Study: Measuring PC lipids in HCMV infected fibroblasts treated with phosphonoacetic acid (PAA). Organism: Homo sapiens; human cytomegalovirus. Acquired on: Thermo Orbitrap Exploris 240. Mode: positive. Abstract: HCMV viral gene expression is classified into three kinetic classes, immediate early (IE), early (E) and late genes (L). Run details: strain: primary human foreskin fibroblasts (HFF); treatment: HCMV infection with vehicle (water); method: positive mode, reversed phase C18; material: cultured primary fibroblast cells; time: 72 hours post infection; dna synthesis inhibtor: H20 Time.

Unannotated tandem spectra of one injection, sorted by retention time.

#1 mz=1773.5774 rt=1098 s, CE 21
161.484(759)
311.684(854)
427.170(995)
489.310(1000)
1102.479(945)
1446.447(931)

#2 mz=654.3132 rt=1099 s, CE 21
68.891(147)
88.112(1000)
136.046(199)
409.342(161)

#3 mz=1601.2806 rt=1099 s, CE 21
178.251(947)
257.330(1000)

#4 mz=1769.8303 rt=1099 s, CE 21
197.843(1000)
474.776(840)
608.497(969)
836.575(942)
875.403(913)
1126.806(866)
1185.647(978)

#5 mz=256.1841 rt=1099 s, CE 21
125.108(7)
194.009(41)
256.184(1000)

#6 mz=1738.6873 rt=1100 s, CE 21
169.969(983)
170.139(870)
199.956(791)
207.410(839)
335.934(884)
357.548(926)
413.270(1000)
549.995(854)
568.187(988)
1162.323(958)

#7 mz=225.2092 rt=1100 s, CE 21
88.112(149)
100.112(844)
102.128(1000)

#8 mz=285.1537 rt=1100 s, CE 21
116.966(473)
124.845(150)
137.029(126)
152.861(118)
159.013(601)
172.940(126)
201.060(349)
206.867(137)
221.209(130)
241.092(331)
243.107(1000)
285.154(913)

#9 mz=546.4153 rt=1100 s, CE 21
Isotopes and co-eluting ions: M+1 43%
64.977(321)
78.035(298)
95.897(319)
99.926(291)
109.122(277)
132.835(262)
156.138(1000)
165.013(276)
169.097(270)
182.203(270)
237.953(274)
263.128(256)
542.629(260)

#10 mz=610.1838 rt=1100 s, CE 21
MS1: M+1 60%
74.097(165)
77.944(98)
221.084(105)
355.070(604)
536.771(100)
537.540(152)
610.184(1000)

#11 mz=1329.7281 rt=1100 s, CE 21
162.067(676)
315.219(678)
323.871(642)
344.846(673)
458.294(872)
551.182(661)
797.984(1000)
1087.472(794)

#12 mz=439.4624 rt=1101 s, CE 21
90.909(834)
153.859(903)
216.057(719)
240.156(817)
275.182(1000)

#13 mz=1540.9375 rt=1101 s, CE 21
156.024(790)
171.057(891)
183.402(1000)
216.688(815)
262.009(834)
272.758(786)
275.962(855)
308.656(850)
506.084(849)
669.139(866)

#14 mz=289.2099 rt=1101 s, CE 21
88.112(1000)
96.924(86)
148.820(86)
202.090(143)

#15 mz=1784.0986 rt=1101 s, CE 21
155.909(874)
494.512(834)
582.060(760)
1108.068(1000)

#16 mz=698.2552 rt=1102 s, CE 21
74.097(334)
88.886(299)
105.923(302)
112.032(345)
126.908(307)
170.945(288)
221.085(685)
225.042(446)
239.095(514)
295.102(427)
369.122(337)
517.097(276)
698.253(1000)

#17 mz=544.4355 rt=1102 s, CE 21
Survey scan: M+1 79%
83.983(386)
103.972(354)
113.933(420)
139.006(323)
158.963(534)
224.020(335)
227.083(1000)
345.215(337)

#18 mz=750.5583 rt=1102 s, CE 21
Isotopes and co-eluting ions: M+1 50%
88.112(1000)
750.558(610)

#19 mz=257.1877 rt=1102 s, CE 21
88.076(8)
107.032(8)
109.867(9)
118.938(8)
136.840(9)
175.108(11)
195.013(28)
196.005(9)
237.997(8)
257.188(1000)

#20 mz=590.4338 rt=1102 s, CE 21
102.128(1000)
206.206(117)
306.999(132)
370.089(110)
388.096(135)
499.837(113)
519.378(131)
531.848(124)

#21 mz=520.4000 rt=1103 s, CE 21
57.962(461)
67.052(464)
75.097(429)
81.969(548)
102.128(770)
153.012(425)
202.066(1000)

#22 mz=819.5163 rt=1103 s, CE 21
156.175(1000)
203.071(642)
211.223(581)
241.124(691)
415.834(829)
499.893(598)

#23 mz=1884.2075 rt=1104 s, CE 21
158.417(742)
183.864(753)
198.989(849)
233.405(731)
241.145(738)
331.636(788)
669.754(800)
675.250(785)
828.184(1000)
1119.867(915)

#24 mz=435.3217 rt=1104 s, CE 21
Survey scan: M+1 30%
90.044(405)
93.053(455)
96.960(408)
131.832(402)
276.323(457)
347.858(441)
435.325(1000)

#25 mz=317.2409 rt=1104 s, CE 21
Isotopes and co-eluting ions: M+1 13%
102.128(1000)
221.821(97)
283.757(88)
288.835(108)

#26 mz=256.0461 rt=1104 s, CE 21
125.107(72)
194.009(545)
256.046(1000)

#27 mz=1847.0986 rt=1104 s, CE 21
194.057(877)
319.416(933)
371.352(803)
395.389(777)
411.307(794)
605.513(942)
823.168(882)
856.135(1000)

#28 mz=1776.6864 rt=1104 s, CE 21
189.166(807)
189.510(872)
196.492(799)
580.245(960)
972.784(857)
1270.247(867)
1303.654(1000)

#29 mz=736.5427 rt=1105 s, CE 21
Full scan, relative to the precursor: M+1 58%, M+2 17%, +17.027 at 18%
84.911(25)
101.939(33)
154.054(34)
200.201(34)
296.306(28)
495.268(51)
551.327(74)
599.259(29)
607.390(66)
626.355(30)
638.768(28)
663.452(114)
700.017(28)
736.542(1000)

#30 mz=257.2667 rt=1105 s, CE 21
53.993(8)
101.912(8)
104.065(9)
175.110(9)
195.013(24)
196.006(13)
257.267(1000)

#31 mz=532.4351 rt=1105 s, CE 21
71.899(175)
126.110(186)
142.122(1000)
151.000(161)
180.827(169)
181.873(176)
340.732(176)
341.751(210)
471.175(179)
506.585(175)

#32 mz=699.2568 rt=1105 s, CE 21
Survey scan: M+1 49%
107.108(263)
302.089(276)
354.426(241)
454.244(245)
461.199(257)
699.255(1000)

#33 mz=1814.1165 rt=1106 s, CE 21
159.161(1000)
186.009(756)
357.854(903)
450.633(871)
735.489(946)
810.350(976)

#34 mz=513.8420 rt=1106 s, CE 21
87.373(494)
90.171(471)
91.496(414)
162.522(431)
408.787(622)
433.505(604)
471.791(1000)

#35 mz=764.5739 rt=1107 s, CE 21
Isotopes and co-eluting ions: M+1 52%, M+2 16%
102.128(1000)
764.574(366)

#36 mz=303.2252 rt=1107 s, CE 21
102.128(1000)
160.834(82)
170.114(69)
197.009(83)

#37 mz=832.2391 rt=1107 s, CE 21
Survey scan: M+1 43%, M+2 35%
170.154(94)
221.084(97)
237.805(56)
239.095(74)
277.981(65)
281.051(82)
299.062(125)
336.676(75)
339.178(50)
341.018(52)
355.070(537)
359.030(68)
415.036(127)
429.090(99)
438.994(54)
449.985(54)
503.112(58)
758.818(61)
786.458(58)
832.238(1000)

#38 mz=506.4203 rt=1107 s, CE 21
55.723(845)
76.803(986)
79.913(885)
111.669(1000)
210.901(973)
488.176(975)

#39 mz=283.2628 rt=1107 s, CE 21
69.079(61)
89.893(64)
107.985(72)
113.045(57)
205.833(64)
283.263(1000)

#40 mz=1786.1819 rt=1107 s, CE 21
202.090(1000)
206.304(646)
305.672(679)
353.276(645)
428.837(681)
431.025(633)
463.032(681)
555.212(708)
605.264(605)
643.015(616)
725.261(657)
847.557(667)
940.584(673)
1756.285(758)
